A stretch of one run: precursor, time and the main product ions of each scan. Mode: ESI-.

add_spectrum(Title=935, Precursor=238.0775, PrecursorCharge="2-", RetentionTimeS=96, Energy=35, mass=[96.9596, 223.0276, 238.0767], height=[100, 11, 41])

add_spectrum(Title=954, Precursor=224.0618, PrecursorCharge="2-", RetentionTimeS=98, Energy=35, mass=[96.9596, 224.0610, 351.1625], height=[100, 69, 10])

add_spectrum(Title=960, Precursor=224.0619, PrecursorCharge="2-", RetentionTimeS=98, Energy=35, mass=[96.9596, 98.9554, 129.0551, 224.0610, 351.1624], height=[100, 4, 5, 52, 8])

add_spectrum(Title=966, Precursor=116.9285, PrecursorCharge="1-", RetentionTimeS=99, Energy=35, mass=[99.9253, 116.9280], height=[100, 55])

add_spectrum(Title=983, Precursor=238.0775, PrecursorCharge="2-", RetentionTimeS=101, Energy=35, mass=[96.9596, 238.0766], height=[100, 51])

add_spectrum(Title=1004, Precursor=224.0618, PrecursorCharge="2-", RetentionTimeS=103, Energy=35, mass=[96.9596, 224.0610, 351.1625], height=[100, 65, 9])

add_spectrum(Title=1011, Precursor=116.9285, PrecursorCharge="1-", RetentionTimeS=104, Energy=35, mass=[99.9253, 116.9280], height=[100, 55])

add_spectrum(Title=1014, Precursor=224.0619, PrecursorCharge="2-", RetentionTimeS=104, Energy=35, mass=[96.9596, 98.9554, 129.0552, 224.0611, 351.1625], height=[100, 4, 8, 52, 8])

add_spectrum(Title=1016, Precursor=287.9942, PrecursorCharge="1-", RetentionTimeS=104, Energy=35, mass=[59.0134], height=[100])

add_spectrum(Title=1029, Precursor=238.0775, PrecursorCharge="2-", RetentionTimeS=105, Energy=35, mass=[96.9597, 238.0772], height=[100, 48])

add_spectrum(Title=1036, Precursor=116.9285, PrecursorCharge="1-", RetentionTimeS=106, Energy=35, mass=[59.0134, 100.9255], height=[14, 100])

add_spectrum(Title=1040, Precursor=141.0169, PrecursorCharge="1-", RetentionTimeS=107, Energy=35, mass=[59.0134], height=[100])

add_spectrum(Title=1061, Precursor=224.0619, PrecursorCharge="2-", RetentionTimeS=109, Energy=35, mass=[96.9596, 224.0611, 351.1625], height=[100, 65, 9])

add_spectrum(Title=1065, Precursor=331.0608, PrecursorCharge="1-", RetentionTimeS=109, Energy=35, mass=[57.9753], height=[100])

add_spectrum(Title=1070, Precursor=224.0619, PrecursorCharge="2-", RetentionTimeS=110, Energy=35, mass=[96.9596, 129.0551, 224.0611, 351.1625], height=[100, 8, 52, 8])

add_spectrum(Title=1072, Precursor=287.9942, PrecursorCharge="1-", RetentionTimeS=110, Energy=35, mass=[59.0134], height=[100])

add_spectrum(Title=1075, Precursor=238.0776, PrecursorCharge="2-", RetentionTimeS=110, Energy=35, mass=[96.9597, 238.0772], height=[100, 46])

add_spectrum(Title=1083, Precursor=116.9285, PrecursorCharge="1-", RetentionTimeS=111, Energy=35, mass=[99.9253, 116.9280], height=[100, 59])

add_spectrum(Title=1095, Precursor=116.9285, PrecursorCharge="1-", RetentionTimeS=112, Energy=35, mass=[59.0134, 100.9254], height=[11, 100])

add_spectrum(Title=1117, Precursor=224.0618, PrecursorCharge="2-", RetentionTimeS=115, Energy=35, mass=[96.9596, 224.0611, 351.1626], height=[100, 65, 8])

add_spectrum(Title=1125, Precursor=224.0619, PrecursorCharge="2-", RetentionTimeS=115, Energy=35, mass=[96.9596, 98.9554, 129.0551, 224.0611, 351.1625], height=[100, 4, 12, 55, 8])

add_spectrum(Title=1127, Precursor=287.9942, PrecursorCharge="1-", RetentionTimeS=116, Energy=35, mass=[59.0134], height=[100])

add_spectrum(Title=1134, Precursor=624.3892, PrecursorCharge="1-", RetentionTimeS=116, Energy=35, mass=[129.0553, 255.2327], height=[100, 6])

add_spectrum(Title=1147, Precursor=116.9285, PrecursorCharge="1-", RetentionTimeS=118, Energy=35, mass=[59.0134, 100.9254], height=[12, 100])

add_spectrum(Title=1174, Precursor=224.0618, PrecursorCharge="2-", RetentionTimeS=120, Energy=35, mass=[96.9596, 224.0610, 351.1625], height=[100, 62, 9])

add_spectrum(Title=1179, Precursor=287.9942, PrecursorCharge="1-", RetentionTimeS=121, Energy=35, mass=[59.0134, 60.0168], height=[100, 13])

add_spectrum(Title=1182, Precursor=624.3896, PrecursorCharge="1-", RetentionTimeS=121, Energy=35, mass=[129.0553, 255.2327], height=[100, 5])

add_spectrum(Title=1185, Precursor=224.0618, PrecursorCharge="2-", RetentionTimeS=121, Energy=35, mass=[96.9596, 98.9554, 129.0552, 224.0611, 351.1625], height=[100, 4, 16, 53, 7])

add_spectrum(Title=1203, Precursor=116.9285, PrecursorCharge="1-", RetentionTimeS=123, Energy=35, mass=[59.0134, 100.9255], height=[15, 100])

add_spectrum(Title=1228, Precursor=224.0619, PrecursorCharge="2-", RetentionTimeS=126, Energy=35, mass=[96.9596, 224.0611, 351.1625], height=[100, 66, 9])

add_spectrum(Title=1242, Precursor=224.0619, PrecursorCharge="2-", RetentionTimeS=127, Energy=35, mass=[96.9596, 98.9554, 129.0552, 224.0611, 351.1625], height=[100, 4, 7, 51, 8])

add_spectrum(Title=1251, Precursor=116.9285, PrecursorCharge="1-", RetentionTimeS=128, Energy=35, mass=[99.9253, 116.9280], height=[100, 56])

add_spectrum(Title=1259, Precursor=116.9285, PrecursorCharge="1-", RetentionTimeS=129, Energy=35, mass=[59.0134, 100.9254], height=[17, 100])

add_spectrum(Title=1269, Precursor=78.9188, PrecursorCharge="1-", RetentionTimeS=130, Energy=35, mass=[63.9619, 78.9185], height=[1, 100])

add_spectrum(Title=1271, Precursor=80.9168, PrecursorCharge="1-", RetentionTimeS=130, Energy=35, mass=[54.9856, 80.9164], height=[1, 100])

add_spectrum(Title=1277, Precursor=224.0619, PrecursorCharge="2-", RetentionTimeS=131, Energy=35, mass=[96.9598, 98.9555, 129.0554, 352.1671], height=[100, 18, 10, 6])

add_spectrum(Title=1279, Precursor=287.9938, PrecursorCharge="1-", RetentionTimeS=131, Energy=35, mass=[59.0134], height=[100])

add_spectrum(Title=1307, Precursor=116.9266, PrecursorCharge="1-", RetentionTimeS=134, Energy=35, mass=[99.9253, 116.9280], height=[100, 57])

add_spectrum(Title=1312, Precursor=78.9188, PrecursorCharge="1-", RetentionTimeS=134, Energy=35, mass=[78.9184], height=[100])

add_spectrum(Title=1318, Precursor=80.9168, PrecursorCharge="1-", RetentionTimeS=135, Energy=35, mass=[80.9164, 80.9647], height=[100, 1])

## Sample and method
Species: Homo sapiens
Mass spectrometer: Thermo Orbitrap Fusion Lumos Tribrid
Preparation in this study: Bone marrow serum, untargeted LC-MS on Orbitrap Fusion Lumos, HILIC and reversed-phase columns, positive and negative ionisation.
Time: day 28 after CAR T infusion
Treatment: CD19 CAR T cell therapy
Clinical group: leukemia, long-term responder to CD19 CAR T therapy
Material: bone marrow serum
Method: HILIC negative
Project: Immunometabolic determinants of long-term response in bone marrow of the leukemia patients receiving CD19 CAR T cell therapy
